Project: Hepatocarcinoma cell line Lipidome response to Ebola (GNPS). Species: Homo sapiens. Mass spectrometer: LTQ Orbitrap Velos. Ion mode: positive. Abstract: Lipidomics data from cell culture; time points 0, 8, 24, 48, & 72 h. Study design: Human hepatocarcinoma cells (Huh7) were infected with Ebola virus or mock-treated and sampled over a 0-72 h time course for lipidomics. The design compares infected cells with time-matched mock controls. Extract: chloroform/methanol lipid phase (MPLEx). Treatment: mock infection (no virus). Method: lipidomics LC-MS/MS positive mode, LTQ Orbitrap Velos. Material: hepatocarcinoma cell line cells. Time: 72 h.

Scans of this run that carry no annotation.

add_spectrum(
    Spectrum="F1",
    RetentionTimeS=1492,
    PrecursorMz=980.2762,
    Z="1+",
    peakList={355.070: 100, 281.051: 95, 221.084: 93, 341.018: 92, 299.062: 89, 359.029: 83, 149.045: 79, 225.043: 62, 415.037: 49, 285.010: 46, 239.095: 36, 429.088: 28, 344.977: 25, 400.985: 17}
)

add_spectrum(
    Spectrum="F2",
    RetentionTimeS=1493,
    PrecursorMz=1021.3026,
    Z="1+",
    peakList={664.672: 100, 1004.046: 93, 919.754: 81, 963.800: 78, 619.556: 53, 651.665: 51, 769.524: 36, 964.913: 35, 881.841: 35, 405.425: 34, 927.825: 32, 961.703: 32, 990.991: 28, 975.220: 27}
)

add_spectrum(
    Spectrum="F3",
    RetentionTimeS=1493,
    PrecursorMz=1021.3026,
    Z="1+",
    peakList={663.890: 100, 961.884: 56, 1004.066: 34, 960.937: 34, 945.698: 34, 616.689: 27, 870.776: 26, 653.577: 26, 1002.807: 26, 836.774: 23, 985.157: 21, 642.793: 21, 885.733: 21, 965.630: 21}
)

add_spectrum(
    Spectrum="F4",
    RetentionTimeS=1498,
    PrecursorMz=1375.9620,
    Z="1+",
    peakList={577.657: 100, 825.752: 94, 1358.372: 73, 797.675: 59, 826.741: 52, 798.687: 50, 796.631: 46, 851.369: 45, 855.663: 38, 1090.080: 36, 1316.282: 34, 575.606: 34, 1357.650: 33, 552.583: 30}
)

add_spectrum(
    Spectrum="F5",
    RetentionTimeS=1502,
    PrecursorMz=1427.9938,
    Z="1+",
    peakList={851.660: 100, 850.648: 75, 852.642: 62, 576.597: 34, 849.625: 24, 577.606: 22, 575.659: 21, 853.703: 14, 879.717: 13, 823.706: 13, 578.644: 9, 824.730: 8, 878.656: 8, 822.605: 8}
)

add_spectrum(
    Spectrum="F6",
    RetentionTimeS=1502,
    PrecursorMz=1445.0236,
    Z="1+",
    peakList={852.637: 100, 847.580: 80, 871.696: 75, 1424.070: 73, 851.625: 72, 575.587: 53, 853.710: 50, 869.614: 48, 876.696: 44, 1426.698: 44, 849.594: 43, 850.601: 40, 1357.095: 36, 867.581: 35}
)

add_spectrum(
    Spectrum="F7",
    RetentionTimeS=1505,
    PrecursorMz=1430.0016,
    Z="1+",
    peakList={851.556: 100, 852.593: 83, 853.709: 79, 1411.271: 77, 865.609: 74, 576.657: 73, 1412.157: 70, 1370.161: 65, 835.834: 61, 864.621: 60, 837.586: 56, 854.526: 49, 863.628: 44, 575.663: 44}
)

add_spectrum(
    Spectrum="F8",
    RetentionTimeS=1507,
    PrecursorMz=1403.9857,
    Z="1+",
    peakList={576.799: 100, 1386.262: 62, 1368.505: 60, 1279.426: 56, 1280.479: 51, 1192.349: 46, 852.602: 44, 851.753: 44, 1369.497: 36, 575.732: 30, 1049.630: 28, 535.414: 28, 808.438: 27, 837.656: 26}
)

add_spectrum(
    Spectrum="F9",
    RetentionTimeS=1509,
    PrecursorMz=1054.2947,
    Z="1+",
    peakList={355.070: 100, 221.084: 94, 149.045: 83, 281.051: 77, 299.062: 75, 225.043: 56, 341.018: 54, 359.028: 53, 356.070: 47, 285.010: 44, 239.095: 37, 415.036: 32, 300.062: 26, 282.052: 25}
)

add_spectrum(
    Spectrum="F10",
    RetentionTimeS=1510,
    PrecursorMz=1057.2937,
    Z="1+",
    peakList={221.084: 100, 149.045: 100, 281.051: 73, 225.043: 73, 355.070: 72, 299.062: 71, 356.071: 56, 341.017: 48, 285.010: 43, 357.068: 42, 359.028: 41, 239.095: 38, 282.052: 37, 300.062: 35}
)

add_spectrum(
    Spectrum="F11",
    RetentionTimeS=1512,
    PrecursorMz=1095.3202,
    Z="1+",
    peakList={1036.497: 100, 1079.075: 98, 1072.969: 71, 1077.912: 55, 813.791: 33, 1082.717: 30, 871.084: 29, 1051.366: 27, 940.006: 25, 1013.938: 24, 1060.396: 21, 395.358: 21, 615.634: 21, 1075.975: 20}
)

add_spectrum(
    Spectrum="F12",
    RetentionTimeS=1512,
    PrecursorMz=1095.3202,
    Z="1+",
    peakList={865.886: 100, 848.536: 86, 827.010: 77, 1075.201: 72, 916.766: 64, 1076.333: 59, 1060.617: 55, 1051.974: 52, 1019.822: 52, 515.247: 51, 1078.292: 50, 1077.189: 45, 1010.777: 38, 998.100: 36}
)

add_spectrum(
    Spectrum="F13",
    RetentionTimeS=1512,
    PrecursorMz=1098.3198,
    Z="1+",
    peakList={1080.115: 100, 263.331: 38, 801.035: 37, 1078.089: 37, 855.693: 33, 963.265: 29, 1068.117: 25, 1015.951: 24, 716.549: 24, 1081.170: 23, 1052.604: 23, 299.111: 23, 1061.431: 20, 537.969: 19}
)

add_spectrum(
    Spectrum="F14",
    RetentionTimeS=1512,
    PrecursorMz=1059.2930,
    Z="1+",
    peakList={357.066: 100, 355.073: 71, 356.053: 68, 358.044: 60, 283.041: 42, 431.090: 40, 432.159: 34, 281.007: 34, 505.098: 33, 506.133: 32, 282.016: 26, 430.104: 26, 507.090: 25, 429.063: 23}
)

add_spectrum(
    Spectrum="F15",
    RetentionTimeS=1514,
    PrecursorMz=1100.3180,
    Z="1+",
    peakList={355.072: 100, 281.120: 90, 341.088: 64, 429.093: 62, 359.017: 38, 503.155: 32, 1039.698: 29, 250.999: 26, 562.722: 23, 325.096: 20, 1011.993: 20, 267.124: 20, 1090.627: 18, 1050.691: 18}
)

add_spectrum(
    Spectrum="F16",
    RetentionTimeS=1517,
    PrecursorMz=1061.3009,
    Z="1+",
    peakList={1046.195: 100}
)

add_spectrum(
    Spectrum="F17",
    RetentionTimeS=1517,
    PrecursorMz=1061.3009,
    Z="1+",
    peakList={357.054: 100, 358.065: 70, 359.041: 52, 356.077: 50, 506.107: 42, 432.050: 41, 283.012: 41, 355.067: 36, 433.120: 35, 505.096: 30, 431.088: 30, 1044.028: 29, 360.058: 27, 507.152: 27}
)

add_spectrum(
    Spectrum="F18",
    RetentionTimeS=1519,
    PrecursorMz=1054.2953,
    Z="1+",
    peakList={221.084: 100, 355.070: 92, 281.051: 85, 149.045: 75, 299.062: 69, 341.018: 59, 225.043: 58, 359.029: 56, 356.070: 55, 285.009: 50, 239.095: 36, 415.036: 24, 300.062: 23, 282.052: 22}
)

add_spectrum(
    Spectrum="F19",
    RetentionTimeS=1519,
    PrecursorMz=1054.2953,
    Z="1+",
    peakList={355.070: 100, 221.084: 80, 281.051: 72, 299.062: 69, 149.045: 65, 225.043: 53, 341.018: 53, 359.029: 53, 285.010: 38, 415.037: 36, 239.095: 33, 344.977: 18, 266.999: 14, 429.089: 14}
)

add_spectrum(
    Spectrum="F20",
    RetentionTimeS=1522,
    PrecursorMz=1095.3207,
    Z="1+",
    peakList={1078.189: 100, 1079.085: 98, 1037.141: 85, 1076.065: 67, 1034.183: 48, 1036.084: 47, 1080.064: 34, 1077.177: 33, 1061.193: 30, 1060.214: 30, 1012.075: 29, 923.924: 25, 1064.302: 25, 1038.340: 23}
)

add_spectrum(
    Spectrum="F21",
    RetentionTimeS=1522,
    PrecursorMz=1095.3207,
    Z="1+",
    peakList={1077.132: 100, 1077.997: 63, 1035.840: 45, 1037.100: 42, 1076.113: 39, 1035.106: 37, 1059.010: 26, 838.667: 24, 1048.875: 24, 1050.974: 21, 1033.882: 21, 1060.097: 20, 1066.133: 19, 1007.847: 18}
)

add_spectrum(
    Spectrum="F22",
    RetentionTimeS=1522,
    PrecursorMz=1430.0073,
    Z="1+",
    peakList={274.969: 100, 577.512: 28, 578.516: 24, 576.508: 22, 579.524: 20, 276.973: 19, 275.972: 16, 256.958: 9, 580.525: 8, 1096.017: 6, 703.551: 6, 675.639: 6, 369.764: 6, 905.362: 5}
)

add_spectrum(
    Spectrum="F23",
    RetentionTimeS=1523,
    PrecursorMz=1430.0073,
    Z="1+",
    peakList={852.572: 100, 851.563: 99, 853.574: 90, 850.562: 50, 854.609: 43, 577.572: 33, 578.567: 26, 576.556: 25, 579.506: 25, 849.516: 21, 879.664: 15, 575.706: 10, 880.630: 9, 826.571: 8}
)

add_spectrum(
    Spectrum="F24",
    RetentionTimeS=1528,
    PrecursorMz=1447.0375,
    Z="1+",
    peakList={871.716: 100, 853.487: 96, 1429.012: 53, 854.655: 52, 873.764: 42, 872.744: 40, 851.663: 36, 855.741: 33, 878.743: 31, 1190.006: 30, 871.037: 26, 1358.954: 25, 850.715: 25, 826.544: 23}
)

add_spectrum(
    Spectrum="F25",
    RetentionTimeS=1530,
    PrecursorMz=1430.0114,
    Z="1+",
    peakList={852.561: 100, 851.578: 86, 853.555: 68, 850.578: 46, 577.619: 32, 854.614: 32, 849.605: 30, 578.561: 29, 576.583: 20, 878.816: 13, 603.634: 12, 579.597: 12, 835.633: 11, 825.674: 11}
)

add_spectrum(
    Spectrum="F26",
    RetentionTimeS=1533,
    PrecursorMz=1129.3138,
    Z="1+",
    peakList={221.085: 100, 149.045: 92, 355.070: 84, 281.051: 79, 225.043: 72, 299.062: 71, 359.029: 69, 341.018: 64, 285.010: 48, 239.095: 38, 356.071: 37, 360.029: 26, 357.068: 26, 415.037: 22}
)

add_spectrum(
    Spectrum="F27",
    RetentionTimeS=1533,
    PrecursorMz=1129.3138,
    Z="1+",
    peakList={221.084: 100, 355.070: 85, 149.045: 82, 281.051: 75, 225.043: 73, 341.018: 69, 299.062: 67, 359.029: 66, 285.010: 48, 356.071: 36, 239.095: 35, 342.018: 26, 360.029: 26, 415.037: 23}
)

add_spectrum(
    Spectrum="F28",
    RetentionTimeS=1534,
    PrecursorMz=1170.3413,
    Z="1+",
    peakList={1127.335: 100, 1153.068: 87, 1144.551: 84, 802.554: 73, 1141.734: 72, 1153.971: 65, 842.571: 56, 713.716: 42, 1125.725: 39, 521.268: 38, 1151.603: 37, 773.831: 31, 1132.633: 30, 667.450: 28}
)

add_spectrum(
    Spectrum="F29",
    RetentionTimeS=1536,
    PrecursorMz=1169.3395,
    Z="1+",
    peakList={1152.347: 100, 1081.124: 50, 928.286: 42, 745.512: 41, 1135.756: 39, 436.436: 30, 1130.750: 30, 1052.803: 30, 1111.796: 23, 568.381: 23, 1142.802: 22, 893.793: 21, 1118.871: 20, 439.273: 19}
)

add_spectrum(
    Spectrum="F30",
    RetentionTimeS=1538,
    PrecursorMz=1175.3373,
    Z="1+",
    peakList={355.056: 100, 281.100: 93, 1157.218: 54, 341.094: 48, 430.303: 39, 710.483: 31, 416.251: 29, 1119.030: 28, 356.071: 27, 429.213: 26, 1158.016: 25, 1138.895: 25, 1130.219: 25, 929.213: 24}
)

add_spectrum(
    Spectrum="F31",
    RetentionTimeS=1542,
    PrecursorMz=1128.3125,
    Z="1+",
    peakList={221.084: 100, 355.070: 96, 149.045: 94, 225.043: 86, 281.051: 82, 359.028: 73, 341.018: 72, 299.062: 71, 285.010: 48, 239.095: 45, 356.070: 42, 342.017: 34, 360.030: 27, 415.038: 24}
)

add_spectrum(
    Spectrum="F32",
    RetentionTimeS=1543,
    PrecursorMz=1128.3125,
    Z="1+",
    peakList={355.070: 100, 221.084: 93, 281.051: 81, 299.062: 75, 225.043: 73, 149.045: 70, 359.029: 70, 341.018: 69, 285.009: 49, 239.095: 38, 415.037: 29, 400.984: 23, 429.088: 20, 344.976: 18}
)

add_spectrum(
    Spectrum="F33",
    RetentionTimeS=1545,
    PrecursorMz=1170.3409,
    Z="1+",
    peakList={1114.810: 100, 1153.054: 74, 1116.207: 72, 1153.964: 42, 837.935: 35, 1086.926: 31, 1013.212: 28, 1154.566: 28, 1111.119: 27, 1165.551: 27, 1008.267: 25, 1041.234: 24, 888.179: 23, 1128.046: 23}
)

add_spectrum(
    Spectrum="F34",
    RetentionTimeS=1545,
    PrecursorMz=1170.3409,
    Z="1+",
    peakList={1114.964: 100, 1153.017: 52, 1152.078: 41, 1114.011: 37, 869.851: 17, 1135.734: 16, 888.883: 16, 1127.975: 14, 1040.023: 13, 1133.764: 13, 1111.511: 12, 1083.532: 12, 893.716: 12, 870.840: 11}
)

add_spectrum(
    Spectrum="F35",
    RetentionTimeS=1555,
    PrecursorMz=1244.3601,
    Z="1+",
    peakList={1222.352: 100, 1228.039: 66, 962.562: 58, 1101.924: 56, 897.098: 43, 1226.927: 42, 779.662: 40, 707.377: 40, 1029.813: 38, 694.429: 36, 1238.613: 31, 573.270: 25, 975.534: 21, 836.688: 21}
)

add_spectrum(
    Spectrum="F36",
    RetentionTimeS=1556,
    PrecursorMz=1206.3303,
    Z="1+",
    peakList={431.119: 100, 355.146: 78, 429.128: 77, 430.173: 63, 357.103: 54, 505.116: 53, 281.067: 50, 356.115: 42, 283.093: 39, 341.089: 38, 432.077: 37, 503.143: 32, 343.102: 32, 504.142: 30}
)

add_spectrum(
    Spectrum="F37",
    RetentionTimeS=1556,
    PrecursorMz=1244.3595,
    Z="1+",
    peakList={1226.194: 100, 1205.925: 59, 1235.228: 57, 1219.950: 51, 1184.610: 45, 1087.020: 40, 1066.917: 37, 1227.442: 35, 550.442: 34, 1057.112: 26, 1152.614: 26, 993.258: 25, 923.894: 22, 1204.704: 13}
)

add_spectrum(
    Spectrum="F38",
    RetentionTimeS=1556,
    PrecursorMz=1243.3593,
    peakList={1226.173: 100, 1224.856: 95, 894.695: 88, 1240.640: 82, 1212.652: 69, 890.793: 47, 1210.711: 45, 1024.621: 44, 545.409: 40, 595.212: 38, 1014.923: 38, 950.973: 34, 1035.711: 33, 1021.998: 31}
)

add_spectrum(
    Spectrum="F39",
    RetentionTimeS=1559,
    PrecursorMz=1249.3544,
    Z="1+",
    peakList={1231.389: 100, 281.089: 72, 1239.893: 72, 1232.409: 61, 703.409: 55, 850.381: 54, 1161.101: 51, 1247.269: 49, 938.808: 45, 879.615: 43, 1158.491: 37, 1191.308: 36, 1189.903: 36, 342.024: 35}
)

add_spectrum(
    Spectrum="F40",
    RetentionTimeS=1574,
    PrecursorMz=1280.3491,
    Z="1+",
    peakList={355.076: 100, 357.075: 98, 429.086: 97, 430.125: 84, 356.153: 80, 431.135: 75, 432.166: 53, 505.239: 49, 281.047: 48, 503.116: 43, 341.067: 41, 504.173: 39, 506.151: 36, 343.014: 34}
)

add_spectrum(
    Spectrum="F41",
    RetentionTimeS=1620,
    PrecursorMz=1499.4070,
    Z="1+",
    peakList={429.195: 100, 355.155: 76, 430.248: 59, 341.273: 58, 503.178: 50, 504.260: 42, 356.184: 33, 1466.214: 29, 1480.389: 25, 1452.813: 24, 1482.263: 23, 415.063: 22, 358.721: 18, 327.192: 17}
)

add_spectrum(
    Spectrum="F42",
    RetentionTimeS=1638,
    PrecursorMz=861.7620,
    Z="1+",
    peakList={844.879: 100, 551.568: 47, 552.616: 29, 564.657: 26, 590.665: 23, 550.584: 23, 537.565: 21, 588.602: 18, 589.643: 17, 563.627: 16, 826.837: 15, 549.578: 13, 538.600: 12, 562.648: 12}
)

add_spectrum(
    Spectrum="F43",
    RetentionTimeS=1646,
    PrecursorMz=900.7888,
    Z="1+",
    peakList={883.814: 100, 882.845: 90, 602.573: 49, 601.576: 35, 600.590: 32, 603.547: 25, 628.581: 21, 576.537: 15, 599.559: 13, 629.583: 13, 865.827: 10, 575.546: 10, 864.772: 9, 627.598: 7}
)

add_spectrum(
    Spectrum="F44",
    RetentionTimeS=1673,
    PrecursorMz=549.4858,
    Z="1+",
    peakList={313.277: 100, 237.203: 16, 219.241: 7, 311.307: 6, 135.080: 4, 265.292: 4, 123.100: 3, 149.159: 2, 137.137: 2, 121.108: 2, 285.335: 2, 293.223: 1, 475.536: 1}
)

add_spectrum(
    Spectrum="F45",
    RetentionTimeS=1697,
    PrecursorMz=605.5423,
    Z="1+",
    peakList={265.305: 100, 266.269: 71, 340.305: 29, 247.288: 25, 530.531: 21, 339.329: 21, 248.261: 21, 322.305: 15, 321.308: 14, 135.136: 12, 267.249: 11, 149.152: 10, 341.305: 9, 531.623: 7}
)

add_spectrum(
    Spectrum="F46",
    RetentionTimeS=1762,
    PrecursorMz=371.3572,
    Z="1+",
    peakList={244.259: 100, 258.259: 65, 260.252: 57, 288.290: 52, 259.289: 44, 234.257: 44, 216.191: 43, 162.135: 42, 243.211: 40, 274.282: 39, 245.227: 36, 161.124: 35, 135.118: 35, 190.171: 34}
)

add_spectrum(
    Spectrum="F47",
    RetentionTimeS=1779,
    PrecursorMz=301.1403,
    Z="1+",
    peakList={301.143: 100, 283.243: 55, 284.304: 27, 241.139: 25, 255.179: 20, 243.150: 16, 149.023: 12, 227.131: 12, 245.107: 12, 258.301: 10, 147.141: 9, 273.232: 9, 189.187: 9, 169.040: 8}
)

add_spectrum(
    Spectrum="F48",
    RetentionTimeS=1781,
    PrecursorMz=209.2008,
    peakList={149.029: 100, 191.053: 92, 167.016: 48, 182.210: 6, 100.109: 3, 168.028: 1}
)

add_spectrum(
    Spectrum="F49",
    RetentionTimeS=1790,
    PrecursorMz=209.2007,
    peakList={149.060: 100, 191.149: 93, 167.021: 55, 139.139: 3, 167.937: 1}
)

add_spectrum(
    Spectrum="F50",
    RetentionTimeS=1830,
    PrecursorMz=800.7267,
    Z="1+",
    peakList={184.073: 100, 123.042: 21, 560.517: 14, 434.733: 13, 91.893: 13, 450.458: 13, 738.553: 13, 655.975: 12, 90.932: 12, 185.079: 11, 425.760: 11, 252.217: 11, 100.947: 11}
)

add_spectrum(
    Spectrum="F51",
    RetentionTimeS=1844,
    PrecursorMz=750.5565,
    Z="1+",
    peakList={732.624: 100, 690.460: 60, 665.101: 60, 733.518: 40, 692.726: 32, 620.534: 29, 691.821: 27, 714.519: 25, 651.594: 23, 731.648: 23, 715.415: 20, 562.403: 19, 689.603: 17, 661.585: 16}
)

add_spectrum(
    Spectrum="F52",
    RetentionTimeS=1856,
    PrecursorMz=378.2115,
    peakList={360.325: 100, 361.272: 42, 318.247: 34, 99.114: 27, 123.118: 21, 320.056: 18, 342.348: 15, 101.130: 14, 113.066: 13, 140.986: 12, 319.071: 10, 334.214: 10, 125.064: 10, 343.291: 10}
)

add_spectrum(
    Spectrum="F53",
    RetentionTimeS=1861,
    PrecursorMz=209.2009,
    peakList={148.994: 100, 191.052: 79, 167.069: 52, 139.151: 4, 189.792: 3, 100.132: 2}
)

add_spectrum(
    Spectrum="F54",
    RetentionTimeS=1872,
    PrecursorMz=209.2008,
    peakList={149.009: 100, 191.034: 96, 167.012: 61, 153.151: 2, 163.187: 2, 168.068: 1}
)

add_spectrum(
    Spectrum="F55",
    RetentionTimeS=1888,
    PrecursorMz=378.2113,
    peakList={280.057: 100, 262.047: 72, 279.054: 56, 261.044: 40, 298.067: 12, 236.068: 11, 235.064: 11, 123.082: 8, 322.065: 8, 157.086: 6, 254.082: 5, 147.999: 5}
)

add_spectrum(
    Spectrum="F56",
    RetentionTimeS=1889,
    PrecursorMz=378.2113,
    peakList={360.387: 100, 361.218: 95, 318.218: 51, 261.102: 35, 115.119: 34, 99.022: 33, 113.077: 33, 248.303: 27, 157.125: 26, 359.357: 23, 123.101: 22, 97.105: 21, 320.108: 19, 95.014: 16}
)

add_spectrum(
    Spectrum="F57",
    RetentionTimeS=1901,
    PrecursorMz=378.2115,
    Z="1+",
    peakList={280.057: 100, 262.047: 67, 279.054: 47, 236.067: 35, 261.044: 32, 235.064: 22, 298.068: 12, 254.078: 12, 297.059: 7, 360.176: 7, 253.074: 6, 329.814: 6, 218.057: 6, 195.863: 6}
)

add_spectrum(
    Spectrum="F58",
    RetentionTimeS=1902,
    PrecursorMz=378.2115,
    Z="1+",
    peakList={360.198: 100, 361.174: 60, 318.300: 35, 97.084: 27, 293.049: 20, 343.257: 19, 248.276: 19, 115.140: 17, 342.334: 17, 113.127: 16, 290.235: 14, 139.115: 14, 315.181: 13, 157.196: 12}
)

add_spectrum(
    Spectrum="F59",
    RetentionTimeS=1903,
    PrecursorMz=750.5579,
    peakList={732.776: 100, 690.513: 80, 733.653: 57, 692.513: 46, 665.463: 43, 689.491: 42, 731.677: 40, 652.293: 36, 706.454: 25, 705.760: 25, 714.342: 24, 626.792: 24, 620.383: 23, 663.451: 21}
)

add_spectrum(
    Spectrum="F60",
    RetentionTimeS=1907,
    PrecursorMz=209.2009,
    peakList={148.993: 100, 191.044: 90, 167.009: 54, 190.056: 5, 139.123: 5, 167.896: 1}
)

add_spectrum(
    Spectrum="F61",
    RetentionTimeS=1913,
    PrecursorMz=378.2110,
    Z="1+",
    peakList={280.057: 100, 262.047: 68, 279.054: 62, 261.043: 44, 236.067: 40, 235.064: 28, 360.252: 14, 298.068: 13, 254.079: 10, 253.074: 10, 99.044: 8, 98.974: 7, 97.064: 6, 327.669: 6}
)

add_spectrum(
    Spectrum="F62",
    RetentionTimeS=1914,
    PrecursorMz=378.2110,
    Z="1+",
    peakList={360.386: 100, 361.320: 41, 318.221: 31, 115.141: 27, 248.195: 23, 359.337: 21, 99.132: 19, 97.127: 18, 141.015: 16, 320.205: 15, 113.066: 15, 336.394: 14, 157.203: 13, 123.099: 12}
)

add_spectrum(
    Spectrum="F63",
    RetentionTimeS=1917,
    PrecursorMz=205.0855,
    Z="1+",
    peakList={205.087: 100, 147.002: 37, 163.968: 23, 177.127: 19, 159.116: 19, 163.076: 18, 109.000: 14, 135.016: 14, 169.898: 13, 91.073: 12}
)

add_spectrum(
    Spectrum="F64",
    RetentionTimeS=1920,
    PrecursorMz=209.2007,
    peakList={149.020: 100, 191.085: 70, 167.005: 49, 182.117: 5, 153.155: 2, 173.214: 1, 168.069: 1}
)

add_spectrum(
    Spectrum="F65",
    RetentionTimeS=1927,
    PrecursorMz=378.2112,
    peakList={280.057: 100, 262.047: 78, 279.054: 58, 261.043: 27, 298.068: 14, 236.068: 12, 235.064: 9, 99.044: 8, 318.211: 8, 297.067: 8, 218.052: 6, 131.985: 6, 320.656: 6, 123.878: 5}
)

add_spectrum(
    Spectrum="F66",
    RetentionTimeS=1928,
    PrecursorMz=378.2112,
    peakList={360.340: 100, 361.256: 63, 99.109: 32, 248.120: 26, 319.268: 22, 318.173: 21, 111.142: 19, 123.005: 18, 337.016: 17, 262.125: 15, 343.256: 14, 113.124: 14, 342.327: 14, 332.411: 13}
)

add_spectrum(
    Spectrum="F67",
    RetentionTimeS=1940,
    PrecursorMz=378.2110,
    peakList={360.290: 100, 361.208: 80, 318.312: 39, 141.149: 22, 293.034: 22, 99.123: 21, 97.131: 19, 248.181: 15, 261.050: 14, 155.112: 14, 369.703: 14, 342.329: 13, 290.309: 12, 320.155: 10}
)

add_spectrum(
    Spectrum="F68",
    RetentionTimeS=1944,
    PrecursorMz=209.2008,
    peakList={191.022: 100, 149.079: 97, 167.057: 49}
)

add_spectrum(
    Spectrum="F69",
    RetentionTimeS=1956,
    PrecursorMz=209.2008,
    peakList={149.016: 100, 191.006: 80, 167.016: 42, 139.162: 4, 168.016: 2, 192.050: 2}
)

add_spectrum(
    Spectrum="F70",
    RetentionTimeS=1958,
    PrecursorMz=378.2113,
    peakList={280.057: 100, 279.054: 60, 262.046: 48, 261.044: 30, 298.067: 12, 236.069: 11, 99.043: 9, 97.065: 9, 360.251: 8, 235.063: 7, 360.161: 7, 147.933: 6, 100.095: 5}
)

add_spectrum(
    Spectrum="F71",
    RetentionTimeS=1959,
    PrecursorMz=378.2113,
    peakList={360.265: 100, 318.106: 61, 361.175: 57, 248.195: 25, 99.128: 19, 115.147: 19, 292.867: 18, 319.121: 17, 97.079: 16, 113.142: 13, 141.122: 12, 262.074: 12, 159.154: 11, 137.132: 11}
)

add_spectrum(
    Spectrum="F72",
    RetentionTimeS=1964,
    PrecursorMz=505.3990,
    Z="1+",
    peakList={487.495: 100, 445.348: 38, 447.334: 28, 488.336: 26, 496.888: 24, 461.296: 21, 417.383: 18, 469.181: 16, 375.279: 10, 329.331: 10, 421.112: 10, 405.333: 9, 391.265: 9, 429.281: 9}
)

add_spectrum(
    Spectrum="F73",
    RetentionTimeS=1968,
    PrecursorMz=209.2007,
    peakList={149.021: 100, 191.006: 95, 166.979: 53}
)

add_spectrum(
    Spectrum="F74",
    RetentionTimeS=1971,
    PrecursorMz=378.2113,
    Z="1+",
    peakList={360.399: 100, 361.243: 47, 318.151: 32, 99.139: 28, 319.251: 24, 333.770: 21, 113.138: 18, 248.283: 17, 123.116: 13, 261.985: 12, 141.126: 12, 320.112: 11, 137.182: 11, 157.083: 9}
)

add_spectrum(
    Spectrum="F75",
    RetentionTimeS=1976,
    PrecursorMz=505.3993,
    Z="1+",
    peakList={487.362: 100, 445.282: 54, 488.317: 35, 447.251: 27, 496.815: 21, 333.365: 12, 423.314: 12, 469.285: 10, 443.384: 10, 405.378: 9, 416.956: 8, 431.285: 8, 375.324: 8, 459.342: 8}
)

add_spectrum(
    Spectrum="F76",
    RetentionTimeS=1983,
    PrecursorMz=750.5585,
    peakList={732.714: 100, 690.477: 70, 665.348: 47, 733.675: 41, 692.576: 40, 731.767: 35, 689.498: 28, 562.368: 22, 691.540: 22, 620.547: 22, 576.324: 21, 494.445: 20, 687.109: 19, 636.453: 17}
)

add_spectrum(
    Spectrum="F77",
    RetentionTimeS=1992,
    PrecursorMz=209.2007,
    peakList={148.977: 100, 191.047: 99, 167.120: 55, 139.145: 2, 167.881: 2}
)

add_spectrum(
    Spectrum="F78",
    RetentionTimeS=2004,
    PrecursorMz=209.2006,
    peakList={149.011: 100, 191.011: 82, 167.045: 56, 139.049: 3, 153.201: 2, 168.001: 2}
)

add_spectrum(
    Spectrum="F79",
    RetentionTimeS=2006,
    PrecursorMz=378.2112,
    peakList={280.057: 100, 262.047: 68, 279.054: 58, 261.043: 42, 236.066: 14, 298.066: 12, 235.063: 11, 360.262: 11, 360.211: 8, 97.065: 8, 307.726: 7, 322.064: 7, 286.814: 6, 133.959: 6}
)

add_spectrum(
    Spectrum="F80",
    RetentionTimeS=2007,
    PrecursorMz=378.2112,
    peakList={360.297: 100, 361.203: 74, 318.244: 57, 334.243: 29, 320.192: 23, 262.192: 20, 123.103: 20, 342.317: 19, 248.244: 17, 304.370: 17, 359.299: 16, 115.133: 16, 343.278: 15, 113.081: 15}
)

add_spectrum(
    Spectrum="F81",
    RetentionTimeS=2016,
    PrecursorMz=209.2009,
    peakList={149.001: 100, 191.027: 87, 166.948: 58, 190.131: 6, 173.221: 2, 151.086: 2, 163.211: 1}
)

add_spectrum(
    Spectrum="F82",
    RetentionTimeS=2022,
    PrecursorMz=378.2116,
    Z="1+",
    peakList={280.057: 100, 262.047: 72, 279.054: 55, 261.043: 41, 236.068: 26, 235.064: 22, 298.067: 15, 360.112: 9, 123.080: 8, 318.207: 8, 297.068: 8, 360.278: 7, 308.186: 7, 196.077: 5}
)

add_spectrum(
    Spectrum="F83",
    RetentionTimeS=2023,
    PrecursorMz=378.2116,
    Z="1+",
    peakList={360.333: 100, 318.168: 50, 361.273: 43, 320.126: 32, 123.106: 29, 99.109: 29, 359.358: 26, 248.194: 21, 319.286: 20, 141.172: 19, 334.184: 18, 321.105: 17, 343.147: 15, 111.135: 12}
)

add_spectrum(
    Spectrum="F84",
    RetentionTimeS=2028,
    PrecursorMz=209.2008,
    peakList={149.035: 100, 191.082: 94, 167.059: 50, 139.184: 4, 191.885: 1, 121.160: 1, 167.994: 1}
)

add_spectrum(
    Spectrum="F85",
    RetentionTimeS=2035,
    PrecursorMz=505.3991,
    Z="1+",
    peakList={487.407: 100, 488.304: 44, 447.234: 39, 445.174: 35, 470.229: 19, 417.139: 17, 497.056: 15, 461.428: 14, 486.595: 12, 375.173: 12, 391.184: 11, 469.260: 10, 443.418: 10, 446.171: 9}
)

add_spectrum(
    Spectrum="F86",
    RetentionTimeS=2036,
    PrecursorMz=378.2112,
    peakList={360.354: 100, 361.258: 59, 318.252: 52, 157.079: 24, 99.125: 23, 97.109: 23, 113.068: 23, 290.168: 22, 320.012: 21, 115.128: 20, 123.093: 20, 248.200: 19, 343.260: 16, 334.311: 13}
)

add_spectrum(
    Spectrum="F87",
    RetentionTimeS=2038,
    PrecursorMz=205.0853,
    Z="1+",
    peakList={205.086: 100, 163.112: 32, 159.116: 30, 147.003: 24, 149.133: 23, 121.101: 16, 163.969: 16, 177.127: 15, 187.078: 12, 121.142: 12, 95.134: 11, 107.143: 10, 184.900: 10, 95.911: 9}
)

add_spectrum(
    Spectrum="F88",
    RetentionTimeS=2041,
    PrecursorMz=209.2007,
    peakList={149.012: 100, 191.075: 80, 167.002: 53, 182.195: 6, 139.164: 4, 190.089: 2, 151.046: 1, 168.022: 1}
)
